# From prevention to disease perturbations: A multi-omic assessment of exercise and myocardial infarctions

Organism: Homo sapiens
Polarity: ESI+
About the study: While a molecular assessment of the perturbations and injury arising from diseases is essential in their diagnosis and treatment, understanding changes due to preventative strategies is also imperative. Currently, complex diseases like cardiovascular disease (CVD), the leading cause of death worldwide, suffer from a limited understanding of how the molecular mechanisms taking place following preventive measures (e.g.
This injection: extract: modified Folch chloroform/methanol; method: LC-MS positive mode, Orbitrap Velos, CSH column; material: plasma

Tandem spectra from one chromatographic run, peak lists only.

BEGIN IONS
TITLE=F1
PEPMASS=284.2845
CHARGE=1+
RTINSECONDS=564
266.2641 999
248.2750 628
END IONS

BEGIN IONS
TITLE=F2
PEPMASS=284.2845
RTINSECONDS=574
266.2112 999
248.2819 596
END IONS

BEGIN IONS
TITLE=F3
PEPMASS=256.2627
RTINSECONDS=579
256.2631 999
238.1893 109
239.2184 105
196.0942 50
201.2260 39
214.1615 21
213.2531 21
116.0604 15
102.1243 15
137.1015 11
210.1446 10
186.1119 10
197.1262 10
202.1486 7
133.1696 7
192.1804 7
129.1499 6
142.1713 6
END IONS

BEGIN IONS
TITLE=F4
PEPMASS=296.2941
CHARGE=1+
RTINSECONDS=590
296.2915 999
247.2295 979
265.2396 916
142.1172 378
212.1500 376
198.1690 362
240.2385 359
156.1017 356
226.2015 356
184.1265 347
170.1620 338
128.0911 331
114.0827 148
254.3220 85
163.1418 81
279.2191 80
135.1345 67
191.1707 66
END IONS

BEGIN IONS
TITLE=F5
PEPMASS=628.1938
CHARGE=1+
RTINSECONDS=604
371.0437 999
543.3773 394
610.6339 384
445.1303 372
611.4676 346
222.9628 267
593.0248 267
415.2776 248
355.2328 237
570.1062 146
568.2266 127
510.2331 110
567.3911 84
609.5469 84
584.8382 80
592.1180 67
569.3054 63
347.2023 61
END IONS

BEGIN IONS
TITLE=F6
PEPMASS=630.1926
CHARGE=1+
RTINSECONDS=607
510.3069 999
612.6421 972
447.1949 926
373.0605 924
595.0751 831
545.1559 783
223.0094 643
572.5769 560
569.2968 498
611.6895 440
372.0904 420
356.1446 407
571.7405 366
613.4810 358
548.3533 335
377.3756 319
225.0079 281
585.8298 277
END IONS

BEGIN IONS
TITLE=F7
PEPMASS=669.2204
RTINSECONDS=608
611.6779 999
609.2344 559
584.0933 491
608.5275 468
650.5847 418
587.1985 410
651.5285 397
298.2275 356
610.4051 314
611.0240 298
659.9617 294
582.3020 246
624.9158 238
613.3579 229
606.1738 205
586.3367 175
647.4034 171
447.1323 161
END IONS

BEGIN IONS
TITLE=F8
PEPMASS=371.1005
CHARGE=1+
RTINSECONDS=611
266.9989 999
285.0096 985
355.0699 980
281.0510 129
149.0449 68
268.9779 51
339.0390 50
299.0614 48
END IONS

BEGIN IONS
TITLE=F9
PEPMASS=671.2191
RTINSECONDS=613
653.4857 999
611.2306 597
652.6415 578
654.4385 465
635.0432 427
586.6569 419
613.7858 413
554.8422 397
627.0297 389
613.0699 389
585.9839 314
536.7578 293
588.9539 258
589.9324 252
541.3677 242
585.3035 220
607.6061 204
311.3566 195
END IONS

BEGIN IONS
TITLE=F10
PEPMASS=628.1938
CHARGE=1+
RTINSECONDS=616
611.4412 999
610.6495 799
543.1810 687
415.2415 432
370.9752 418
568.3477 354
354.9785 329
223.0575 327
445.1883 322
593.2648 217
346.9647 183
583.9418 175
526.9583 175
570.2863 170
601.9418 154
311.3255 154
569.3961 147
558.2465 146
END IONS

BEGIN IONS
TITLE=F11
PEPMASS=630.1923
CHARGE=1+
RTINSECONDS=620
612.5295 999
544.9126 575
611.4825 493
571.7911 282
548.2040 261
570.2611 248
613.5071 235
585.7336 199
451.3185 190
415.2732 157
374.9004 126
594.2825 120
547.5286 111
377.2141 110
545.6368 105
378.2422 103
592.2161 101
347.8994 99
END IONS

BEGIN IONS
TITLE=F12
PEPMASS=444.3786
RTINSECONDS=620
311.2947 999
188.1282 997
128.9536 778
325.3286 661
300.1444 383
301.1485 253
215.9866 248
164.9223 239
132.0072 234
239.3017 204
130.9510 193
END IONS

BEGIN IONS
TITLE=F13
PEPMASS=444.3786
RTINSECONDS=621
426.4217 999
386.7947 714
359.0469 712
427.3271 618
385.9967 555
384.1037 548
324.3929 423
325.3087 364
402.4488 337
399.4019 335
362.9223 328
304.2201 321
188.1338 310
385.0936 257
403.2011 222
280.1404 202
369.2040 197
205.2318 186
END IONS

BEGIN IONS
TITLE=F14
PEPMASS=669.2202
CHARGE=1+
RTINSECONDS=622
611.5869 999
584.4153 808
609.3654 798
651.4905 668
650.5692 653
610.8611 648
587.3218 556
583.6985 534
625.3561 527
585.0655 321
639.2136 288
354.3905 230
486.7941 210
633.1466 192
551.3559 188
331.9919 160
526.2456 159
613.3823 158
END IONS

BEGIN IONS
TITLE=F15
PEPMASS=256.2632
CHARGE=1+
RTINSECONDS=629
238.1514 999
196.0692 453
197.1066 396
215.0600 313
116.0610 306
194.0788 300
102.1369 203
239.1058 167
220.2516 156
216.1930 128
129.0363 123
198.1504 87
161.0630 72
220.9856 71
190.2177 57
237.1191 55
158.1912 53
141.0918 44
END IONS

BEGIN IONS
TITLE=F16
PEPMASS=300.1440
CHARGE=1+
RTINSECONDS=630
283.1935 999
240.0945 616
281.3014 329
272.1314 247
242.1090 215
258.8182 210
211.0811 202
265.2199 174
243.2243 173
201.1839 172
214.8547 144
207.2219 140
264.2838 138
257.1261 127
241.1585 126
291.1919 125
213.2617 106
199.1245 96
END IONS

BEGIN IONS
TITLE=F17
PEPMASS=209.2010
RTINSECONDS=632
149.0088 999
191.0907 938
167.0306 524
139.1190 160
END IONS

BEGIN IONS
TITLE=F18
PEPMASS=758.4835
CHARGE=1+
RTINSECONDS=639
184.0734 999
505.2296 458
281.0504 275
219.1742 150
341.0193 136
128.9532 129
355.0715 117
221.0861 116
283.2629 113
415.0341 100
299.0622 98
149.0458 82
359.0275 63
752.0891 61
690.1974 61
567.1819 61
464.8398 57
281.8860 56
END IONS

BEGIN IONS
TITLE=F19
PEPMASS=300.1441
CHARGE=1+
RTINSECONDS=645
282.1879 999
283.2304 554
240.1362 258
241.9414 251
264.2799 247
255.1656 236
254.2650 219
256.2682 210
284.0786 207
237.1632 193
272.2937 123
71.0474 120
222.9859 115
199.1999 99
262.0937 87
128.9792 82
206.2208 80
200.1718 80
END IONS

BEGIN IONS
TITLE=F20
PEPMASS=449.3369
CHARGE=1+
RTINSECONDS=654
449.3328 999
431.2864 731
389.1911 633
391.1253 421
291.2182 254
413.3302 249
432.3174 203
393.1775 178
141.1513 173
405.2207 152
243.0619 142
364.1632 136
290.1584 127
364.8651 125
363.4059 123
440.3417 121
320.8132 110
407.0545 105
END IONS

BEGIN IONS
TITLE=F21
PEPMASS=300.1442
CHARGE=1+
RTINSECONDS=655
282.1760 999
283.1717 791
281.2168 298
239.9551 276
242.1190 177
247.2613 150
258.1182 138
259.2313 134
168.1722 133
199.2400 108
244.2532 106
200.2319 102
255.0746 101
264.2546 93
177.1120 77
228.1704 75
96.1072 61
243.0013 50
END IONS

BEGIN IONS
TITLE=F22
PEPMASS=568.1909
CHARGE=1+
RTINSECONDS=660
355.0700 999
237.0790 786
281.0509 635
223.0635 300
299.0620 241
415.0363 152
285.0079 146
266.9991 133
149.0447 120
341.0171 120
147.0656 73
359.0298 59
163.0625 56
371.1017 51
311.0966 48
225.0432 44
164.9214 40
END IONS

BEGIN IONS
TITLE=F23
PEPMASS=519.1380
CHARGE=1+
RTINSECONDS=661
281.0510 999
299.0616 402
149.0448 373
326.9661 231
147.0656 228
415.0379 180
341.0186 142
344.9767 130
221.0843 120
359.0281 51
500.4817 49
223.0651 43
END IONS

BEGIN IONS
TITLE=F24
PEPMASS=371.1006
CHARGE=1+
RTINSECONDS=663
266.9988 999
355.0699 997
285.0095 940
281.0510 134
149.0448 64
299.0609 58
339.0387 44
END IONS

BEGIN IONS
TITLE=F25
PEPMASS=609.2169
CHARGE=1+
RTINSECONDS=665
324.2288 999
323.2253 833
325.2321 160
342.2390 147
341.2354 123
END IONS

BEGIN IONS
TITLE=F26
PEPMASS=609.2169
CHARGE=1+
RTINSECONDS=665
324.2071 999
323.1934 791
325.1851 169
591.3510 164
341.0845 49
342.2321 43
523.8458 43
551.1893 42
592.3222 41
END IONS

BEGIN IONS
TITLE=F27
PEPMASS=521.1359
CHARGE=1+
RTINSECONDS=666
505.0654 999
283.0509 280
281.0341 205
502.5435 123
282.0708 97
503.5238 62
301.0393 54
299.0324 47
END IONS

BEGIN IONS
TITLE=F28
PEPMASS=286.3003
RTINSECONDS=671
284.7306 999
END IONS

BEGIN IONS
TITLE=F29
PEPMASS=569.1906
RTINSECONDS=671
284.2946 999
285.2979 972
END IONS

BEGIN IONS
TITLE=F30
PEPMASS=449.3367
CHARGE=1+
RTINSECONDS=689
449.3305 999
431.3314 858
389.3145 598
391.0619 344
290.1860 305
207.1715 242
363.9315 234
377.1328 192
364.9218 182
432.3402 160
366.8882 160
284.8758 155
433.0397 145
347.1627 138
337.2357 129
421.6884 111
390.0753 106
243.0560 95
END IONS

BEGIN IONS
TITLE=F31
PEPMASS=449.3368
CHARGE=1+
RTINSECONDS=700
431.3936 999
393.1176 603
390.9852 562
365.0100 449
291.2687 402
389.0756 385
432.4341 309
309.1150 240
366.9723 228
391.9705 224
363.9697 207
243.1017 195
413.2885 174
332.8578 169
387.9831 160
414.4411 137
381.1210 123
290.1542 119
END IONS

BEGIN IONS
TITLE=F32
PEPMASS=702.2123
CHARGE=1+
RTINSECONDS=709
355.0697 999
341.0175 432
281.0510 327
223.0637 295
359.0279 239
266.9987 187
285.0096 146
299.0615 129
149.0445 124
429.0873 78
225.0439 57
207.0317 50
371.1017 49
END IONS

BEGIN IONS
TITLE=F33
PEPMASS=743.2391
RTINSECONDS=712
684.7776 999
658.1780 977
725.6743 663
352.8508 612
683.6342 570
687.4122 523
657.1718 506
521.1287 432
724.4918 383
699.0291 381
682.9095 361
607.2788 318
661.0652 299
592.9975 299
524.3463 289
721.6436 287
623.3296 270
681.7522 254
END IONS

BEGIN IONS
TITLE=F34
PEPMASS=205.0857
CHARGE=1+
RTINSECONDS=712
164.9202 999
205.0858 799
135.1181 389
196.9628 309
134.0796 298
190.9656 274
112.9741 270
166.9220 269
135.0601 242
END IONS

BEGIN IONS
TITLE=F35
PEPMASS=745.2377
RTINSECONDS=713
727.5909 999
700.9158 384
726.9451 362
709.4105 344
686.6085 328
662.6006 322
728.5212 294
660.2001 279
625.4082 267
184.0430 213
219.1944 208
726.1923 175
667.5845 161
357.3400 144
689.3266 141
629.3148 123
333.1786 121
590.2275 115
END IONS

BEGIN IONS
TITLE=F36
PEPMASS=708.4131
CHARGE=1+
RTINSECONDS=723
622.3597 999
621.3608 693
690.6736 132
589.5388 73
627.3181 69
689.9656 55
671.4081 44
592.4263 43
367.1925 42
680.2977 42
END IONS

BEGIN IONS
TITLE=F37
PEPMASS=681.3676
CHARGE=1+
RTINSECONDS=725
622.3326 999
621.3093 512
625.3869 137
639.4297 129
501.5799 94
623.2864 92
518.6089 78
475.1516 69
500.4275 67
636.4438 66
672.9246 49
638.7861 46
577.0676 45
373.2395 44
364.3936 43
447.7724 42
END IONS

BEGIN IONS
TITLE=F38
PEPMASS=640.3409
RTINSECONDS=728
623.4992 999
584.2659 159
622.8508 116
434.2058 54
END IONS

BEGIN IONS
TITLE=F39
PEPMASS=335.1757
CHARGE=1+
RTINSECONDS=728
279.1010 999
271.1957 422
243.1867 395
223.0125 219
277.2075 83
215.1462 73
213.2580 68
281.2161 62
205.1318 47
END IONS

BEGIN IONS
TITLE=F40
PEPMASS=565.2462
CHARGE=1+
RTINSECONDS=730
509.2068 999
335.1809 187
271.2005 105
453.1331 68
279.1196 52
215.1240 41
END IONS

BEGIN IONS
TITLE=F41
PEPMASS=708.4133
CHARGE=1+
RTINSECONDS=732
622.3835 999
621.3239 371
690.3730 244
626.0331 239
650.9168 227
623.3357 173
691.5960 158
650.1726 116
265.2433 114
664.8050 99
546.3373 97
578.4998 86
624.0840 80
566.0838 77
672.2089 77
686.4915 73
528.8752 71
631.8123 70
END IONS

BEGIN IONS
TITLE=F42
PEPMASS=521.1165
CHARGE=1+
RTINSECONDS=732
281.0510 999
223.0635 854
502.4973 513
299.0619 397
264.2680 292
225.0420 228
280.2639 175
207.0322 166
503.4999 161
149.0439 124
400.9813 106
348.3623 104
415.0362 90
147.0659 74
326.9680 68
426.3003 65
132.1422 59
121.1006 58
END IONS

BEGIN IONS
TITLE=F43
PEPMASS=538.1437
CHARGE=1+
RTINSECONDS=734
521.1821 999
520.5776 173
477.2311 165
519.4363 68
END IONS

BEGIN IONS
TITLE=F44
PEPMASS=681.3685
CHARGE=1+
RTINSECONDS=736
262.2526 999
263.2564 138
250.2521 114
280.2634 106
453.0967 82
128.9527 76
133.0847 64
424.0289 62
395.7784 60
397.4085 60
622.3176 58
469.4586 53
426.1046 53
617.1642 53
481.3632 51
455.2336 51
563.2012 48
517.8567 46
END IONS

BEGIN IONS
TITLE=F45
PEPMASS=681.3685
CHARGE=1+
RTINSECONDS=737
500.5217 999
262.2813 970
621.3362 494
622.4658 489
663.5657 440
518.5414 277
596.8901 269
662.8722 269
595.9869 245
501.5498 239
672.5573 234
664.4850 226
623.3408 215
637.1542 189
519.5815 177
673.1619 164
263.2834 160
599.0406 146
END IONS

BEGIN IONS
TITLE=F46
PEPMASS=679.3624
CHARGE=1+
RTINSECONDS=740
662.5414 999
661.4838 542
621.0525 266
619.0020 202
597.0657 127
594.4286 114
593.7066 94
643.6738 79
635.0470 77
660.6163 75
563.4670 58
620.0126 53
468.2692 48
528.7256 43
550.1362 40
END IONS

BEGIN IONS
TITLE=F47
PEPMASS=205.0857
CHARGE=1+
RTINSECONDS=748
205.0877 999
164.9200 923
187.0313 614
97.8859 254
END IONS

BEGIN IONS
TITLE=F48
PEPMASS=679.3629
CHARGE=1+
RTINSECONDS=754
662.5115 999
661.6036 732
421.3214 104
621.2260 94
619.5413 82
660.6896 76
594.0469 71
596.8461 69
597.7134 50
635.2386 47
536.2902 47
623.2217 46
643.0788 45
618.6889 41
END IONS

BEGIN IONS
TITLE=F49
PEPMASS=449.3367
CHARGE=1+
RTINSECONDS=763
431.2365 999
390.9710 350
412.9597 284
364.8653 283
363.9785 223
432.2272 216
141.0311 213
243.0352 205
388.7190 174
290.1450 170
393.1666 164
417.2628 159
289.2104 147
441.0078 146
349.2508 146
391.8366 144
291.1085 136
366.9506 126
END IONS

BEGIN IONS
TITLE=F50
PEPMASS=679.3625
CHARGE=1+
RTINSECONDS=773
661.4330 999
662.5005 697
594.0723 150
619.3533 109
620.9495 77
596.8770 61
634.9448 60
595.0527 53
643.2216 41
END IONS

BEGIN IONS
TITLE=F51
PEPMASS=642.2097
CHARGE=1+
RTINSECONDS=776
355.0698 999
237.0791 547
281.0510 305
341.0174 234
266.9990 169
223.0636 151
285.0091 144
299.0618 123
359.0278 91
149.0452 55
371.1013 51
429.0874 47
225.0428 44
END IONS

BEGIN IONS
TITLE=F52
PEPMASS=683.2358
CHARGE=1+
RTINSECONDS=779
595.0728 999
625.4067 935
623.4085 552
595.9863 491
639.1569 478
664.8230 437
494.5323 395
598.1407 388
601.2146 374
665.6666 356
384.2923 345
383.3893 341
493.5427 311
597.4621 305
558.4461 304
652.2717 295
647.5126 294
461.0526 237
END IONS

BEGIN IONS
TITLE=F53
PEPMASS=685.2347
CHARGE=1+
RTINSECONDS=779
667.4847 999
668.6529 416
625.2764 324
597.0903 235
430.1468 196
600.0038 181
603.0829 146
600.9432 94
627.7375 91
641.0978 88
596.2006 84
626.1602 81
429.0931 80
523.4032 74
184.2305 70
627.0164 63
457.1972 61
649.7195 57
END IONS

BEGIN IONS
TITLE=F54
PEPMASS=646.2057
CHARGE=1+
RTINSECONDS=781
597.0874 999
373.0097 272
375.1425 186
596.3312 181
357.0217 170
449.1397 160
611.2629 133
446.8822 124
359.0377 114
629.4583 103
581.1505 81
374.0603 74
358.0448 74
356.1223 66
448.1278 65
224.9692 61
595.1577 54
371.9882 53
END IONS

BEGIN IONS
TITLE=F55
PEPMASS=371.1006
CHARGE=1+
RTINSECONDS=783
266.9987 999
355.0697 950
285.0094 887
281.0510 137
149.0445 81
299.0613 49
END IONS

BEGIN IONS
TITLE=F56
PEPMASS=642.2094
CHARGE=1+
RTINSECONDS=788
355.0700 999
237.0794 442
341.0176 238
281.0501 218
266.9980 145
285.0094 119
299.0624 103
491.1787 66
379.2900 66
415.8051 59
120.1188 59
182.1763 57
157.8499 56
378.9106 56
108.9049 54
END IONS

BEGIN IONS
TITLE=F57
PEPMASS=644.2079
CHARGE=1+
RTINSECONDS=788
357.0714 999
541.7234 390
123.9181 352
347.7136 338
140.0355 337
105.0546 327
587.2310 323
232.0210 321
608.7390 319
211.0191 315
102.0142 311
400.7902 296
END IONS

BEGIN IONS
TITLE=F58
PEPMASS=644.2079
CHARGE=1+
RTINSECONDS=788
595.1701 999
373.0584 326
447.1680 223
357.1414 222
609.2247 180
594.2024 125
371.1506 112
223.1466 109
372.0738 102
355.0202 98
626.6727 87
627.5782 81
225.0735 75
445.1638 69
356.2110 58
625.8315 56
446.1932 51
579.1298 43
END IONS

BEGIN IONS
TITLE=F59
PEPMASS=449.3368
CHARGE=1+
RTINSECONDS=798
449.3339 999
431.2543 776
393.1672 414
395.1953 279
432.4227 274
390.8572 270
363.9043 259
388.9835 237
291.2038 179
413.2156 151
290.1438 141
309.0783 132
404.9128 125
405.9096 125
310.3573 119
85.1048 115
389.9023 103
391.6905 92
END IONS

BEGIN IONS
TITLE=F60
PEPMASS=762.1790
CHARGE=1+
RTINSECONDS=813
534.9689 999
149.0446 455
221.0840 340
460.9510 327
400.9840 293
147.0654 270
281.0507 123
239.0942 68
225.0427 59
326.9655 52
415.0356 51
184.0730 50
355.0704 47
418.9934 44
462.2083 43
END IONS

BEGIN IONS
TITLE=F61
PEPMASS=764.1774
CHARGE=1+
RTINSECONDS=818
457.2312 999
536.9691 821
337.2723 498
120.9659 381
149.0442 371
184.0733 286
231.0131 186
534.9794 168
428.2618 167
710.9875 157
192.9898 155
221.2375 155
470.3721 155
113.1220 152
323.7413 148
104.8583 147
335.9464 145
269.1181 144
END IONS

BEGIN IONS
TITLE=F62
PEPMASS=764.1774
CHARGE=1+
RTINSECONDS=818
729.0084 999
713.0853 351
457.2527 74
712.4360 42
727.4399 41
END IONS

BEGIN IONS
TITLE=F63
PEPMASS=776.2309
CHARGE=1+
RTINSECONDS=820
741.0912 999
503.0256 494
371.0535 289
445.0656 259
429.0577 246
355.1281 198
281.0122 164
519.2130 139
297.0469 87
341.0632 57
389.1132 55
739.6094 43
223.1574 43
299.0746 40
END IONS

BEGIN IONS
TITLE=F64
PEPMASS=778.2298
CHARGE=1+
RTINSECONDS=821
743.1534 999
505.1655 313
742.4406 267
371.0693 160
503.0446 150
447.0909 140
373.0630 135
521.1100 114
504.1046 112
281.0833 109
355.0894 108
372.1395 105
445.0203 102
431.0414 101
446.1992 98
357.0465 84
429.0500 71
430.1487 71
END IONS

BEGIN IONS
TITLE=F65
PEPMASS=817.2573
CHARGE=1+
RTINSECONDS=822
696.5396 999
697.5273 560
799.5378 414
496.3203 333
695.6672 322
798.5025 118
757.5541 106
800.6320 99
732.5735 81
731.3259 80
759.5430 78
184.1076 75
497.4387 61
758.6012 60
735.1884 59
645.5101 51
341.3213 48
781.5117 48
END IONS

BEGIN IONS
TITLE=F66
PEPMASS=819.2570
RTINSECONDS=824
734.1055 999
801.6453 801
614.0928 675
760.7656 618
696.6342 417
698.9835 404
810.1472 397
759.6594 387
761.5303 382
737.7314 361
800.6818 353
695.6172 345
374.9641 324
493.3226 322
783.2302 319
775.2987 314
758.8707 295
746.6875 278
END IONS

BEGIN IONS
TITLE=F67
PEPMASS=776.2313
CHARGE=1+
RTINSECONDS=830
741.0317 999
503.1106 445
371.0605 300
429.0546 277
445.0679 253
281.0234 212
355.0087 181
519.1135 110
758.6171 88
297.0714 75
389.1201 66
757.8233 47
341.0792 43
716.3391 42
END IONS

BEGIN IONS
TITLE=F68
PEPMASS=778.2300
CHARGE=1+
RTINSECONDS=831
743.0171 999
505.1694 344
503.1079 170
371.0566 151
696.5747 130
447.1329 127
431.1135 122
281.0336 114
504.1304 109
445.2682 107
741.5259 101
446.1210 90
357.0307 85
693.3113 83
372.1223 76
430.0856 75
373.0526 74
299.0848 72
END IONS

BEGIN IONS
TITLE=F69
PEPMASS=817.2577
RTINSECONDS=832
799.6118 999
798.8950 601
696.5430 526
800.6318 500
697.5144 478
732.5670 356
695.6123 318
759.4026 261
731.7081 252
757.5775 201
735.2165 185
758.4880 183
773.1749 138
496.3083 136
756.8076 130
785.3541 92
485.5883 91
773.9723 91
END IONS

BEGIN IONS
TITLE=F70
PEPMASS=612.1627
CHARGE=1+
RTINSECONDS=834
355.0699 999
281.0510 866
223.0636 529
299.0616 364
225.0429 111
297.0822 90
207.0325 85
149.0448 83
266.9990 81
285.0095 75
400.9842 49
147.0655 47
END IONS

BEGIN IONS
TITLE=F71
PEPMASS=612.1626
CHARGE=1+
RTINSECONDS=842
149.0446 999
147.0654 546
400.9841 461
475.0027 311
281.0507 211
221.0842 177
355.0698 173
341.0170 144
458.9731 129
299.0615 93
223.0637 83
167.0553 70
359.0287 63
418.9941 53
225.0419 47
207.0328 42
END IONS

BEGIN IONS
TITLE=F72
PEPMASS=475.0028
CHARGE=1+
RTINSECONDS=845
457.1997 999
459.0549 889
458.3205 614
419.1483 522
415.0737 450
416.9868 425
456.4006 411
390.2299 301
414.0402 269
418.1886 243
357.1129 234
392.6875 227
389.1919 207
439.1252 203
340.3745 193
416.0841 173
430.9457 170
282.2510 168
END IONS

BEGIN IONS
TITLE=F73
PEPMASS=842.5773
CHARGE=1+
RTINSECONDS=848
757.7104 999
784.2698 417
782.3333 396
756.8636 362
785.1427 279
783.3878 255
824.6290 245
779.6313 153
798.3177 151
722.6191 144
806.5861 131
721.9643 129
485.3181 113
766.1212 109
771.6278 107
760.2094 106
825.6922 104
227.1982 99
END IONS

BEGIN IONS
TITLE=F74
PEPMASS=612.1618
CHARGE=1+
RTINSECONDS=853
355.0697 999
281.0513 891
223.0637 654
299.0618 306
225.0426 154
553.3624 111
207.0315 105
266.9984 97
531.9224 45
298.1543 41
END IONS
